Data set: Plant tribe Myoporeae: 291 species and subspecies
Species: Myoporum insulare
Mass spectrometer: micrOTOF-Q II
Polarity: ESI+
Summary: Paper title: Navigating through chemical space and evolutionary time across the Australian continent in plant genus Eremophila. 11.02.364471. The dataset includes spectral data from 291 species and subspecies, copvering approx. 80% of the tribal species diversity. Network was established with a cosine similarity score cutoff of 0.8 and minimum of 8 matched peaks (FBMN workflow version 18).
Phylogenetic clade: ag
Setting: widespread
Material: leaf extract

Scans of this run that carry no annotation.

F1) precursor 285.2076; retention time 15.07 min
69.070 18
83.084 12
109.102 23
121.066 18
123.109 6
135.082 19
145.067 7
147.079 11
158.072 7
159.081 33
160.090 9
161.097 62
171.117 7
172.110 7
173.098 25
174.101 13
175.111 100
176.114 13
187.114 22
189.125 10
201.131 84
202.134 15
203.130 6
215.143 31
229.161 17
230.166 8
243.177 6
244.179 6

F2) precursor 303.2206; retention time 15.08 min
69.070 9
109.100 7
121.065 6
122.066 2
135.078 5
145.098 2
147.082 13
147.119 2
158.076 2
159.080 17
160.085 4
161.097 20
162.103 2
173.096 29
174.102 4
175.112 100
176.115 11
187.111 13
189.124 2
189.153 2
201.128 35
202.130 6
203.138 2
215.140 16
216.182 2
229.162 7
243.173 3
285.220 10

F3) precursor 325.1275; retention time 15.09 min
67.052 13
93.072 6
93.102 4
95.085 100
96.093 8
163.032 6
219.100 5
227.067 7
228.113 5
230.062 9
231.068 88
232.066 18
243.068 4
244.078 4
253.093 5
254.099 4
255.101 8
256.073 5
257.089 7
269.138 4
279.132 4
280.206 4
283.093 5
289.128 6
297.163 4
307.132 5
308.151 4

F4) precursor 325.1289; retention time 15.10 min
67.056 15
83.015 5
83.062 4
95.087 100
96.091 5
199.105 4
209.095 5
227.067 6
227.110 5
228.080 6
229.121 6
230.058 5
231.068 85
232.071 18
241.085 5
241.154 4
243.066 7
244.073 7
245.074 4
250.113 4
251.149 4
255.064 7
255.109 6
256.076 5
257.077 4
261.143 5
271.106 5
307.141 6

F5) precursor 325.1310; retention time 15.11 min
67.054 7
83.012 4
93.068 11
95.086 100
191.094 4
201.105 4
211.082 4
225.087 6
231.065 88
232.064 14
241.088 4
243.069 5
245.086 7
255.097 7
255.143 10
256.111 9
258.084 6
265.119 8
269.085 6
269.142 5
271.101 4
279.130 8
292.114 6
297.163 4
307.131 16

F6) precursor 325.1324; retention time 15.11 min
67.055 19
83.015 5
93.072 6
95.085 100
96.089 7
157.068 6
222.094 6
227.071 8
228.080 5
231.065 83
231.163 5
232.080 14
243.057 5
255.064 8
255.113 7
256.078 15
257.084 5
264.089 5
279.137 12
297.149 6
307.132 6
309.157 5

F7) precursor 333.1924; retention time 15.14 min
67.055 11
69.069 9
79.055 6
81.072 7
85.026 9
109.101 100
110.106 7
145.063 6
159.076 6
171.114 5
177.091 12
189.094 8
191.079 7
191.110 5
204.183 5
205.081 7
207.103 17
213.129 5
219.139 5
229.159 9
231.099 10
241.119 5
245.147 8
256.141 6
257.165 8
275.186 6
313.185 6
315.198 5

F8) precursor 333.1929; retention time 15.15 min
67.056 11
81.073 9
83.086 5
109.102 100
110.099 8
159.082 5
177.097 6
187.079 5
189.096 11
191.109 6
199.106 6
205.084 6
207.104 30
208.096 6
211.152 5
213.087 8
213.140 8
215.102 6
219.096 6
219.139 7
229.126 9
229.163 6
231.103 18
245.118 6
253.200 5
259.132 7
297.254 6
315.197 10

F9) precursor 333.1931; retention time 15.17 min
67.054 8
69.069 6
70.075 4
81.068 5
109.101 100
110.104 8
121.065 4
125.105 4
159.076 5
161.099 4
171.080 4
173.095 4
177.094 5
187.072 8
189.091 6
191.109 8
205.090 8
207.105 25
208.112 4
213.149 5
215.106 6
217.125 11
219.102 7
231.103 26
253.157 3
259.139 5
315.203 12
316.200 3

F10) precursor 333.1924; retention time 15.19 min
67.055 16
69.070 7
69.097 4
81.070 8
81.092 5
95.085 4
109.102 100
110.103 9
131.087 5
159.080 7
173.093 5
177.091 6
187.074 10
189.090 8
191.106 6
191.160 6
203.106 4
205.093 12
207.103 35
213.125 6
217.113 7
229.125 7
231.104 21
232.106 4
232.135 5
259.132 5
287.208 5
315.193 23

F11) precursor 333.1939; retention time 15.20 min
67.056 11
69.070 11
81.071 9
95.088 3
109.101 100
110.107 6
121.058 4
145.101 4
151.073 5
159.082 5
171.080 4
177.090 6
187.076 4
189.092 13
191.106 6
205.089 9
207.100 29
208.104 5
215.093 6
217.115 7
229.124 6
231.100 24
232.106 4
245.124 5
259.138 4
299.222 3
315.190 11
316.219 3

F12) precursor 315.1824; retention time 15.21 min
67.055 13
69.069 10
83.049 18
106.856 6
109.102 100
110.104 11
151.075 5
159.061 5
173.098 8
173.144 6
189.093 8
189.123 7
191.106 11
198.116 5
199.112 5
207.099 12
213.138 6
215.109 6
217.117 14
222.149 5
229.045 7
229.108 8
230.127 8
231.105 13
257.082 6
258.158 5

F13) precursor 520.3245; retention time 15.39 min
104.109 74
184.075 100
185.080 6
502.320 9

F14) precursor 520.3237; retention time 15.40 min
86.096 8
104.107 100
105.106 5
124.997 5
184.075 88
258.113 8
502.314 7

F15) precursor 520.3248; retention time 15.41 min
86.095 10
97.098 5
104.108 100
105.109 5
125.003 7
184.074 89
258.116 7
502.330 7
503.333 4

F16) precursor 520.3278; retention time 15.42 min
86.097 10
104.106 66
105.112 4
184.074 100
185.078 7
223.767 4
502.332 8
503.361 4

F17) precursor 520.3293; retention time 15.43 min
86.098 5
104.108 57
184.075 100
185.078 5
335.303 5
502.335 9
502.463 6

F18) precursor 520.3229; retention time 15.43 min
104.107 60
184.073 100
185.084 9
258.111 5
502.320 4
503.328 4

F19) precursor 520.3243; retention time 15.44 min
86.097 6
104.107 100
105.111 6
184.072 93
185.079 8
502.342 6

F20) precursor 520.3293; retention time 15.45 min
86.096 10
104.108 70
105.113 5
184.073 100
185.079 6
502.326 10

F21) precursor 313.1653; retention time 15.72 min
69.069 13
109.103 13
185.100 11
188.082 6
201.059 5
203.108 100
204.112 16
211.108 5
213.090 7
213.133 13
215.110 13
225.131 9
229.130 6
231.103 58
232.115 7
236.140 6
241.122 14
242.126 14
243.139 9
244.126 7
253.156 6
267.180 15
268.183 6
271.177 11
272.173 6
273.205 6
277.158 15
295.171 30

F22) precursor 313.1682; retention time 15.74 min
109.100 6
175.111 6
185.100 12
189.095 8
199.083 6
203.107 100
204.115 15
213.090 8
225.132 8
227.119 6
229.084 6
229.130 8
231.101 70
232.103 7
241.116 9
242.126 14
243.141 7
243.169 9
245.129 5
253.153 12
257.112 8
262.134 5
265.169 5
267.173 18
271.172 14
271.234 6
277.159 19
295.170 42

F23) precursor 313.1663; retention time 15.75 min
99.083 5
109.099 8
185.099 14
201.097 5
203.107 100
204.112 11
213.123 9
215.108 5
225.127 7
227.109 8
228.115 5
229.125 12
230.088 7
231.103 52
232.106 11
239.104 6
241.125 9
242.139 9
243.138 7
257.087 5
265.162 5
267.167 9
271.171 18
277.160 15
278.159 5
285.202 6
295.171 26
296.174 9

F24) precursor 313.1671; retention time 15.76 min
69.064 5
85.028 6
99.078 6
109.101 11
175.110 5
185.097 14
189.088 5
197.094 6
199.085 5
203.109 100
204.105 11
211.108 7
213.121 23
225.127 5
229.121 12
231.104 49
232.106 16
241.118 5
242.124 18
243.131 8
257.115 6
266.129 5
267.168 10
271.169 13
272.176 10
277.160 16
295.169 31
296.167 8

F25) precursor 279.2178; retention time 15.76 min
67.053 74
68.056 5
69.070 5
79.052 11
81.070 100
82.076 7
91.064 6
93.068 16
95.085 68
96.088 8
105.096 5
107.085 12
109.103 17
110.149 6
121.100 11
123.115 12
135.115 7
149.132 6

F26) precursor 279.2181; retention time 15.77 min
67.053 72
68.061 10
69.069 8
79.053 20
81.070 97
82.072 13
83.089 5
93.072 17
95.085 100
96.106 6
105.069 6
107.086 11
109.101 39
123.115 15
135.125 5
137.137 7

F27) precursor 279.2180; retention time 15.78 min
65.052 9
67.054 85
69.071 5
79.054 26
81.070 100
82.075 8
93.068 16
95.087 58
96.088 7
97.100 5
107.083 7
109.101 22
119.087 5
121.101 8
123.122 8
135.118 5
137.128 8
145.101 8
157.122 5
163.136 6

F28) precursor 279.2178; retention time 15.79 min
67.054 100
67.086 6
79.055 8
81.070 84
82.071 8
83.094 9
93.069 21
95.086 85
96.090 11
107.086 5
109.101 29
111.084 5
121.125 5
123.114 8
131.084 8
135.142 5
137.131 6
145.101 6

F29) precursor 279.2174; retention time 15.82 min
65.055 6
67.055 100
68.059 6
79.057 8
81.072 91
82.074 5
83.083 14
93.070 18
94.071 5
95.085 80
96.091 9
107.086 7
109.100 23
119.084 7
123.114 12
131.085 7
135.118 6
137.128 9
147.115 5
149.129 10
262.828 5

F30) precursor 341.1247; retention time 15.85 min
71.051 41
95.084 46
191.094 38
213.125 39
227.078 55
231.112 58
243.069 55
255.064 43
269.135 41
271.102 62
273.074 77
273.112 66
313.145 100
323.125 39

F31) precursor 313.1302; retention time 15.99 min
67.055 10
69.070 18
83.013 31
83.084 12
95.086 98
109.100 23
143.102 10
159.045 55
173.061 10
188.106 27
189.051 18
203.070 9
205.042 7
215.073 11
217.050 100
218.053 27
219.062 12
227.073 9
229.050 15
231.061 25
243.064 28
245.082 8
254.159 12
257.077 7
277.127 10
295.128 7
295.165 12
296.197 34

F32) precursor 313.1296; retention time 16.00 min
67.055 13
69.072 7
83.012 28
83.084 8
95.085 100
96.091 9
109.099 6
159.045 51
160.049 11
173.057 21
187.086 6
188.102 10
189.061 7
203.070 10
217.051 83
218.055 16
227.070 16
229.047 16
229.084 7
230.051 6
231.068 26
243.062 21
245.079 8
254.161 8
257.082 16
277.122 8
296.140 6
296.204 8

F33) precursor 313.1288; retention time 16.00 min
67.053 6
69.070 12
83.011 22
83.085 12
95.085 67
96.088 4
109.102 8
159.045 26
160.046 5
173.061 9
189.049 6
203.074 4
215.072 6
217.049 100
218.052 5
219.065 4
227.071 7
229.052 11
231.064 17
243.068 17
244.074 5
245.080 5
253.090 5
257.078 7
267.145 5
271.097 4
295.138 9
296.204 4

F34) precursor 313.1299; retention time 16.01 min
67.054 10
69.069 11
81.068 5
83.013 25
83.086 13
93.067 5
95.085 65
96.088 7
109.100 6
159.044 32
161.060 5
173.063 10
189.056 5
203.069 5
205.050 5
213.058 6
215.071 7
217.051 100
218.052 15
219.057 6
227.069 11
229.050 11
231.063 19
243.070 27
257.087 6
267.130 6
295.136 6
296.200 7

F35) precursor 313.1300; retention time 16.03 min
69.070 10
83.013 28
83.086 12
95.086 78
96.097 5
109.101 10
159.046 40
160.042 6
161.067 6
173.066 11
189.055 11
203.073 7
205.051 6
213.055 7
215.073 10
217.050 100
218.057 16
219.067 10
227.070 13
229.048 17
231.065 21
232.068 9
239.067 9
243.069 20
257.076 10
271.094 12
277.123 7
295.137 6

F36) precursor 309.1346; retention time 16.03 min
83.015 4
95.089 6
169.060 3
183.087 3
201.093 3
212.085 14
215.068 4
228.075 15
229.076 6
240.078 100
241.083 27
266.128 3
274.188 4
281.157 11

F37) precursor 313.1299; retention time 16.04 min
67.056 16
69.070 16
83.013 32
83.085 28
95.085 95
96.092 7
109.103 8
159.043 39
160.047 9
161.058 9
173.059 12
189.055 15
205.048 7
215.068 10
217.051 100
218.053 8
227.070 9
229.048 12
229.088 10
231.068 31
241.120 5
242.061 6
243.068 26
244.071 6
253.081 5
257.077 8
277.127 6
295.132 7

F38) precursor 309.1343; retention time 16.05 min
83.017 4
95.086 4
141.070 2
169.062 2
197.063 3
198.062 2
201.093 2
211.077 3
212.085 16
213.091 2
215.073 3
215.122 2
225.051 2
225.087 2
227.065 2
228.077 8
229.087 4
234.114 2
239.103 3
240.079 100
241.082 23
242.083 3
253.118 2
263.143 3
266.101 2
281.154 22
282.152 3
291.131 2

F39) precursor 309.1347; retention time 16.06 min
83.014 2
95.085 4
169.066 4
187.080 3
194.068 1
195.075 2
197.099 2
201.092 1
202.108 1
211.077 2
212.083 12
213.091 3
215.073 4
225.057 4
227.076 2
228.081 7
229.082 5
235.153 1
238.097 1
239.103 4
240.078 100
241.082 20
242.091 2
248.120 1
254.094 1
263.138 1
281.155 18
282.155 3

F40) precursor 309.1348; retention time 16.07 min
81.068 1
83.012 4
95.086 3
169.068 2
187.075 2
195.077 1
197.081 2
201.094 2
211.077 1
212.086 11
213.089 3
215.074 3
225.058 1
225.084 2
227.071 2
228.079 5
229.091 4
240.078 100
241.083 19
242.086 2
248.118 1
263.140 2
267.118 1
281.153 17
282.155 4
291.136 1

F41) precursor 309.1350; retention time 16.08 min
83.013 3
95.086 3
156.093 1
169.064 2
187.078 2
197.065 2
201.093 1
211.081 1
212.083 11
213.086 3
215.068 3
225.054 2
227.071 2
228.079 4
229.088 3
240.079 100
241.083 16
242.090 2
281.154 16
282.160 3

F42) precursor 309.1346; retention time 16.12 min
83.013 3
95.084 5
141.073 2
169.065 2
187.075 2
195.077 2
197.057 2
197.095 1
201.091 2
211.080 2
212.086 12
213.090 3
215.074 2
225.052 2
228.081 6
229.084 6
239.070 2
239.098 2
239.139 2
240.079 100
241.082 17
242.087 2
248.121 2
263.156 2
267.136 2
276.111 1
281.154 19
282.156 3

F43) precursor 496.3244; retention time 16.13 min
86.097 9
104.107 77
105.113 10
124.995 7
184.076 100
313.279 6
478.389 7
479.340 6

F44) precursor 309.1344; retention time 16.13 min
83.013 3
95.087 3
169.065 2
187.078 1
195.082 2
197.063 2
197.097 2
201.091 2
211.074 3
212.083 15
213.088 4
215.073 3
225.060 3
227.079 2
228.077 4
229.083 4
239.075 1
240.079 100
241.082 17
242.090 1
248.125 1
249.134 2
254.093 2
263.141 1
267.137 1
281.154 17
282.156 4
291.135 1

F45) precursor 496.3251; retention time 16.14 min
86.097 7
104.106 78
105.110 5
125.016 4
184.074 100
185.085 9
478.344 5

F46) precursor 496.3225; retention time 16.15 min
86.097 7
104.107 79
184.075 100
258.109 5
314.319 4
478.322 5

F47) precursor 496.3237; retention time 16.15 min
86.099 8
104.033 3
104.107 71
105.109 4
184.074 100
185.074 9
206.109 4
306.372 4
313.274 3
405.096 3
419.259 3
478.331 8
480.294 3

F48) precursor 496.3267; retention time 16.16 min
86.093 4
104.107 58
105.112 4
184.075 100
185.079 8
313.259 3
313.300 5
333.125 3
460.215 3
478.313 5
478.405 4

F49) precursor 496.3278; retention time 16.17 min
86.098 7
104.108 76
105.110 4
184.073 100
185.074 6
258.120 3
313.274 3
314.291 4
426.152 3
478.335 4

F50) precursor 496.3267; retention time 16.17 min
86.096 9
104.106 78
105.113 5
183.108 4
184.074 100
185.079 10
313.272 3
478.326 8

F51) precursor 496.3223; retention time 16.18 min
81.078 3
86.097 10
104.107 67
105.109 4
184.074 100
258.109 4
313.263 4
478.323 8
478.398 3
